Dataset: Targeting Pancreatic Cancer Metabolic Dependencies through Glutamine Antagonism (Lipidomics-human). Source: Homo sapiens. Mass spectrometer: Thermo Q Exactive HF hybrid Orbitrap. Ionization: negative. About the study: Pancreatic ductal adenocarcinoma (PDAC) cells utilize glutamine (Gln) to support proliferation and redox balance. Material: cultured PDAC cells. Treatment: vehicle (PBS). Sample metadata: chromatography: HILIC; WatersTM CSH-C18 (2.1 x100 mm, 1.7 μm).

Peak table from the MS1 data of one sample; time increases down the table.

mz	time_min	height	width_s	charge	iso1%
223.0273	2.71	1.0e5	27	-	-
121.4690	2.71	9.3e4	16	-	-
385.1770	2.71	7.0e4	19	-	-
385.1644	2.71	6.8e4	15	-	-
77.7318	2.71	6.4e4	18	-	-
77.7767	2.71	5.9e4	14	-	-
121.4703	2.71	5.5e4	23	-	-
77.7662	2.71	5.2e4	16	-	-
315.2531	2.71	5.2e4	12	-	-
220.1459	2.71	4.9e4	14	-	-
135.0437	2.71	4.6e4	12	-	-
548.2170	2.71	3.8e4	21	-	-
744.5512	2.71	3.6e4	27	-	-
702.5411	2.71	2.5e4	20	-	-
373.2956	2.71	2.4e4	10	-	-
305.2478	2.71	2.3e4	12	-	-
126.0295	2.71	2.1e4	10	-	-
285.1122	2.71	2.1e4	12	-	-
763.5570	2.74	6.5e4	28	-	-
286.0901	2.74	6.4e4	15	-	-
233.1902	2.74	4.6e4	26	-	-
309.1699	2.74	4.4e4	15	-	-
185.1539	2.74	4.4e4	12	-	-
299.1072	2.74	3.7e4	16	-	-
522.2820	2.74	3.5e4	17	-	-
301.2166	2.74	2.9e4	19	-	-
309.2065	2.74	2.3e4	12	-	-
111.0550	2.74	2.1e4	17	-	-
83.0489	2.74	2.0e4	9	-	-
761.5450	2.74	2.0e4	17	-	-
150.0661	2.77	7.2e4	42	-	-
82.0286	2.77	6.5e4	112	-	-
149.0461	2.77	5.3e4	22	-	-
108.0385	2.77	4.8e4	10	-	-
108.0189	2.77	4.5e4	55	-	-
134.0710	2.77	4.3e4	33	-	-
108.0553	2.77	3.8e4	25	-	-
215.9695	2.77	3.5e4	10	-	-
116.0240	2.77	3.5e4	32	-	-
200.0568	2.77	2.3e4	35	-	-
160.0616	2.77	2.0e4	19	-	-
311.2220	2.77	1.9e4	12	-	-
135.0299	2.77	1.9e4	9	-	-
73.0284	2.77	1.8e4	18	-	-
175.0618	2.80	8.4e4	31	-	-
162.0775	2.80	4.7e4	34	-	-
597.3022	2.80	4.7e4	21	-	-
169.1223	2.80	3.4e4	13	-	-
125.8990	2.80	3.4e4	18	-	-
97.0394	2.80	2.6e4	21	-	-
174.0661	2.80	2.1e4	29	-	-
315.1959	2.80	1.9e4	11	-	-
94.0284	2.80	1.8e4	31	-	-
257.9667	2.82	4.0e4	17	-	-
480.3081	2.82	3.4e4	26	1	35
259.9623	2.82	2.0e4	15	-	-
478.2927	2.85	9.5e4	22	1	23
333.1964	2.85	2.9e4	10	-	-
149.0630	2.85	2.8e4	12	-	-
121.0281	2.85	2.8e4	17	-	-
329.1898	2.85	2.2e4	11	-	-
163.1117	2.88	5.9e4	16	-	-
582.3393	2.88	3.3e4	25	-	-
116.9272	2.91	6.9e4	42	-	-
436.2818	2.91	6.1e4	20	1	32
149.0547	2.91	3.4e4	17	-	-
94.9964	2.91	2.9e4	9	-	-
149.1285	2.91	2.8e4	13	-	-
462.2978	2.91	1.9e4	19	-	-
306.1209	2.93	8.9e4	19	-	-
556.3236	2.93	3.8e4	23	-	-
149.0082	2.93	2.1e4	8	-	-
409.2347	2.93	1.9e4	21	-	-
172.0624	2.95	5.2e4	18	-	-
162.0667	2.95	4.2e4	28	-	-
452.2769	2.95	4.2e4	18	-	-
173.0828	2.95	4.1e4	5	-	-
94.9959	2.95	3.7e4	51	-	-
227.1061	2.95	1.9e4	10	-	-
131.0489	2.95	1.8e4	12	-	-
143.1065	2.98	1.0e5	15	-	-
211.1443	2.98	8.9e4	13	1	11
167.1068	2.98	7.4e4	12	-	-
182.0085	2.98	6.1e4	15	-	-
211.0757	2.98	4.2e4	15	-	-
163.1129	2.98	4.1e4	18	-	-
195.0145	2.98	2.0e4	13	-	-
224.1844	2.98	1.9e4	9	-	-
198.0700	3.00	3.5e4	10	-	-
163.0387	3.00	3.0e4	17	-	-
450.2611	3.00	2.7e4	19	-	-
165.0777	3.00	1.9e4	21	-	-
183.0671	3.02	2.1e4	14	-	-
554.3080	3.02	2.0e4	20	-	-
182.0090	3.04	4.3e4	10	-	-
89.0415	3.04	3.1e4	12	-	-
227.1070	3.04	2.1e4	17	-	-
124.0505	3.06	6.8e4	13	-	-
144.0561	3.06	4.4e4	12	-	-
77.7409	3.06	4.4e4	6	-	-
